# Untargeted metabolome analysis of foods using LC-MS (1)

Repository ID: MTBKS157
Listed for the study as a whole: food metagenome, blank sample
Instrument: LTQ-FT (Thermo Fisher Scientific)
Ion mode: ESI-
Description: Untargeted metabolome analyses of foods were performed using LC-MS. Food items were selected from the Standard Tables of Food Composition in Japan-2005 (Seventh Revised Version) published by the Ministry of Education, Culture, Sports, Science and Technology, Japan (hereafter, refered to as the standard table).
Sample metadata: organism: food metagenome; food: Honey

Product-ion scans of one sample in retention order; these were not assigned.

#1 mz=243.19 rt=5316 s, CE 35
[100.93,10], [127.18,6], [128.80,8], [131.30,8],
[154.79,5], [169.10,8], [179.22,7], [181.15,38],
[183.02,10], [185.34,6], [186.94,14], [197.24,95],
[199.07,35], [200.02,12], [200.95,7], [207.14,21],
[223.22,5], [225.14,100], [226.01,7], [227.17,46]

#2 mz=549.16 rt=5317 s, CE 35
[307.25,5], [406.96,5], [448.50,4], [467.47,5],
[502.36,7], [503.18,100], [503.84,4], [505.09,13],
[531.14,23]

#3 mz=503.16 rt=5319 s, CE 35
[143.02,13], [149.01,9], [151.15,15], [160.94,46],
[179.04,100], [189.30,7], [207.00,13], [221.11,13],
[262.93,19], [280.88,14], [313.41,8], [315.43,10],
[322.14,32], [323.21,80], [337.22,10], [341.14,57],
[357.63,7], [394.96,16], [413.29,22], [415.28,10],
[417.23,10], [419.19,9], [421.50,11], [438.45,8],
[439.07,13], [440.25,11], [441.69,19], [443.11,25],
[457.12,28], [458.28,50], [459.41,26], [460.10,8],
[465.88,15], [467.49,17], [476.37,16], [484.91,77]

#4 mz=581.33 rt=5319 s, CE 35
[475.45,6], [519.51,100], [537.39,44]

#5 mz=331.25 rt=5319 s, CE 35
[197.24,7], [251.32,18], [253.08,4], [271.45,6],
[285.28,8], [287.21,12], [295.15,7], [313.25,100]

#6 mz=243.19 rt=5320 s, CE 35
[92.99,15], [109.99,6], [137.08,5], [152.11,14],
[158.90,5], [162.74,8], [181.28,6], [183.22,19],
[197.21,53], [199.24,30], [200.02,27], [206.87,12],
[215.24,16], [225.15,100], [225.94,22], [227.13,33],
[228.25,4]

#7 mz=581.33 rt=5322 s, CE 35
[337.22,4], [475.41,7], [509.47,9], [519.44,100],
[537.45,53]

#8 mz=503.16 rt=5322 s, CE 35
[160.98,54], [179.07,43], [221.04,46], [226.36,8],
[235.19,8], [263.07,8], [271.00,12], [280.93,19],
[286.00,10], [287.34,5], [299.45,7], [302.63,5],
[319.37,5], [321.19,5], [323.14,100], [328.22,5],
[331.40,7], [332.55,7], [341.05,43], [383.23,8],
[391.48,4], [397.08,6], [403.61,20], [413.63,9],
[415.37,11], [418.91,9], [431.51,4], [443.43,6],
[445.26,9], [457.16,27], [458.91,6], [459.57,52],
[471.15,12], [475.33,8], [484.26,8], [485.38,46]

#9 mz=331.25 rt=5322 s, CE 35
[211.96,4], [213.42,6], [227.76,6], [251.41,28],
[269.27,9], [285.22,5], [287.21,41], [294.99,10],
[303.11,5], [310.90,4], [313.29,100], [316.14,7]

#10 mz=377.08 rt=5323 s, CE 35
[160.95,32], [179.02,30], [262.86,11], [280.80,8],
[297.36,100], [341.25,35], [358.29,9], [359.07,12]

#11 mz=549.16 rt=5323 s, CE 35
[213.96,5], [284.99,6], [323.31,7], [428.90,5],
[447.52,8], [465.52,6], [502.11,6], [503.24,100],
[504.87,29], [507.50,8], [530.75,15], [531.35,10]

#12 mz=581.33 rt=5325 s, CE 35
[474.90,4], [475.62,7], [493.53,4], [519.40,100],
[537.49,49]

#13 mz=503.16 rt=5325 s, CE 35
[143.02,10], [161.04,41], [178.96,47], [211.01,6],
[220.99,27], [247.41,7], [249.32,17], [262.91,11],
[280.92,13], [292.19,10], [311.06,5], [323.13,100],
[325.67,10], [341.12,48], [370.53,9], [397.65,6],
[401.41,6], [414.50,13], [416.94,5], [438.58,6],
[440.58,4], [441.64,12], [443.28,7], [457.35,19],
[458.32,8], [459.58,12], [465.08,8], [484.64,14],
[494.16,4]

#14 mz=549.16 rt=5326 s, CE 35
[271.08,4], [286.93,7], [443.59,6], [465.31,5],
[469.58,5], [503.23,100], [504.20,6], [505.19,5],
[531.01,73], [531.98,10]

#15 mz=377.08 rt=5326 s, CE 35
[161.03,25], [178.99,50], [215.04,4], [250.89,5],
[262.47,4], [281.10,4], [297.32,100], [318.88,5],
[331.04,5], [341.24,31], [358.14,6], [359.17,13]

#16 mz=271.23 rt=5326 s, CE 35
[130.13,5], [183.15,5], [203.18,4], [211.23,5],
[225.16,48], [227.13,29], [235.21,16], [239.41,7],
[253.30,100], [255.38,4]

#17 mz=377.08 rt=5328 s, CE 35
[112.99,4], [160.95,15], [178.95,36], [220.98,5],
[262.89,9], [280.97,6], [297.34,100], [333.08,7],
[341.16,31], [358.85,8], [359.59,7]

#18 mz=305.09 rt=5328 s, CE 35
[94.87,6], [100.87,15], [112.92,33], [118.92,4],
[124.87,10], [126.75,5], [130.95,10], [142.96,62],
[160.97,31], [178.93,15], [215.02,25], [221.15,15],
[226.92,4], [231.21,19], [233.08,36], [245.07,12],
[261.14,62], [263.12,11], [275.20,17], [277.20,19],
[285.05,8], [286.21,24], [287.20,100], [288.33,7],
[289.33,5]

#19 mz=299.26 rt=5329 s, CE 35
[169.12,5], [185.16,6], [199.25,9], [225.19,6],
[227.26,8], [253.21,56], [254.41,13], [255.28,25],
[263.23,16], [269.37,5], [281.17,100], [282.29,5],
[283.13,23], [284.16,6], [287.91,4]

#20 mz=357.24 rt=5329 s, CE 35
[341.30,100]

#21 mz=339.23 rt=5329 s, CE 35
[183.08,71], [184.13,16], [197.00,7], [198.06,6],
[271.29,8], [275.44,5], [295.31,10], [321.24,100],
[322.08,6], [323.25,56], [339.41,9]

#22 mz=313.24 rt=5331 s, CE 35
[183.21,4], [184.97,23], [197.25,13], [198.86,4],
[199.46,6], [213.06,9], [235.41,5], [241.36,5],
[245.14,4], [247.56,5], [249.37,10], [251.27,71],
[253.26,41], [255.25,5], [267.36,21], [269.37,41],
[285.13,5], [295.18,100], [297.33,7]

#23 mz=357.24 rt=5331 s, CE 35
[271.28,6], [297.40,4], [311.44,4], [338.42,4],
[339.31,100], [341.38,17]

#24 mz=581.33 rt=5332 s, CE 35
[476.59,5], [509.72,7], [519.50,100], [520.50,81],
[535.99,7], [537.44,24], [538.45,30], [564.02,6]

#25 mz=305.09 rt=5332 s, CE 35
[96.86,6], [100.72,25], [112.88,31], [124.93,49],
[126.86,20], [134.90,8], [136.94,9], [142.92,85],
[145.00,5], [151.03,13], [157.05,12], [161.06,46],
[167.11,10], [173.01,7], [178.98,12], [187.13,7],
[197.03,8], [200.96,6], [207.02,5], [213.48,7],
[214.94,28], [226.89,10], [233.18,7], [243.22,4],
[245.02,27], [248.01,10], [257.21,16], [259.23,11],
[261.25,42], [269.02,10], [271.27,4], [275.18,22],
[285.47,14], [286.34,34], [287.10,100], [290.05,20]

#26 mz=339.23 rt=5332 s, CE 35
[170.14,4], [182.98,57], [184.01,10], [197.00,7],
[198.11,6], [253.11,5], [281.19,4], [295.17,8],
[297.33,5], [321.28,100], [323.26,45], [339.14,6]

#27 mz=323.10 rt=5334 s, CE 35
[100.94,18], [113.03,27], [118.86,7], [128.94,5],
[131.00,7], [143.01,28], [158.87,4], [160.98,100],
[167.03,7], [178.92,11], [197.06,4], [203.04,12],
[221.04,16], [233.06,76], [235.00,5], [244.97,5],
[262.99,5], [275.13,4], [279.33,13], [293.37,5],
[305.11,49]

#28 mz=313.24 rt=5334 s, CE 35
[92.84,4], [184.12,4], [185.06,15], [197.19,20],
[199.02,8], [213.16,5], [233.18,5], [235.30,7],
[249.50,13], [250.70,5], [251.34,77], [253.16,66],
[267.33,15], [269.27,37], [270.84,4], [277.35,7],
[294.49,6], [295.28,100], [296.16,5], [297.01,17],
[313.44,5]

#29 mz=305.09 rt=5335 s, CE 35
[96.83,7], [99.10,22], [100.96,9], [112.87,36],
[118.94,11], [124.68,29], [127.03,17], [143.05,100],
[150.81,7], [161.05,50], [165.12,12], [167.13,17],
[178.88,50], [184.95,7], [187.11,7], [197.05,11],
[202.79,10], [208.87,15], [213.09,9], [215.14,55],
[227.11,9], [233.09,29], [237.54,12], [242.97,25],
[244.87,11], [251.28,17], [259.03,17], [261.19,74],
[269.27,22], [274.83,8], [277.24,32], [278.08,9],
[285.73,62], [287.21,70], [288.34,8], [295.37,9]

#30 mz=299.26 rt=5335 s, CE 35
[87.03,6], [92.92,4], [111.10,5], [184.87,10],
[186.12,9], [197.30,9], [199.06,20], [201.21,11],
[205.39,10], [225.28,15], [227.05,15], [237.31,33],
[241.40,4], [253.35,68], [254.22,19], [255.31,69],
[263.17,55], [267.08,6], [281.29,100], [282.10,5],
[283.41,13]

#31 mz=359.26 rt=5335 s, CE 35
[341.30,100], [343.34,5]

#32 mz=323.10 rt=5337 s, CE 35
[100.94,20], [112.98,34], [124.98,6], [130.85,5],
[143.02,27], [159.08,5], [160.46,7], [161.08,84],
[167.04,8], [178.96,18], [203.09,9], [221.04,20],
[233.07,100], [234.99,11], [245.14,5], [251.05,4],
[275.17,4], [279.22,16], [280.71,5], [293.13,6],
[305.22,79]

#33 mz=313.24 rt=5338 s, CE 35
[184.96,10], [197.10,35], [199.21,6], [213.17,21],
[233.51,6], [237.34,5], [249.07,4], [251.34,62],
[253.33,36], [267.38,25], [269.22,25], [285.44,8],
[295.23,100], [297.09,5], [313.35,5]

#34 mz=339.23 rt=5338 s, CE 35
[183.00,82], [184.10,10], [197.15,7], [225.25,5],
[271.24,8], [277.38,4], [293.40,6], [295.25,12],
[321.28,100], [323.39,35], [339.39,9]

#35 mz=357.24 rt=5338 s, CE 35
[263.39,4], [271.15,4], [285.30,5], [287.44,5],
[299.13,5], [313.25,6], [323.43,4], [339.43,100],
[341.27,22]

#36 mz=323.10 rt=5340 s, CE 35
[100.94,14], [112.96,28], [125.00,5], [142.95,26],
[160.92,100], [179.00,13], [203.06,12], [221.08,15],
[233.11,50], [235.14,4], [251.09,6], [274.94,9],
[279.32,8], [292.96,7], [305.19,48]

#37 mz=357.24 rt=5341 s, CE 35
[311.31,4], [315.32,5], [323.38,6], [339.32,100],
[341.31,20]

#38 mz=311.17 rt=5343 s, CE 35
[182.94,100], [183.91,20], [197.06,13], [198.09,7],
[225.06,4], [247.32,9], [249.29,35], [267.19,17],
[293.24,57], [311.26,17]

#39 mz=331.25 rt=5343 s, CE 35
[251.32,27], [253.27,18], [269.24,7], [271.22,4],
[285.20,8], [287.22,60], [288.07,5], [297.21,5],
[313.23,100], [315.58,4]

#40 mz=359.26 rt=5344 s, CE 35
[341.32,100], [343.31,5]
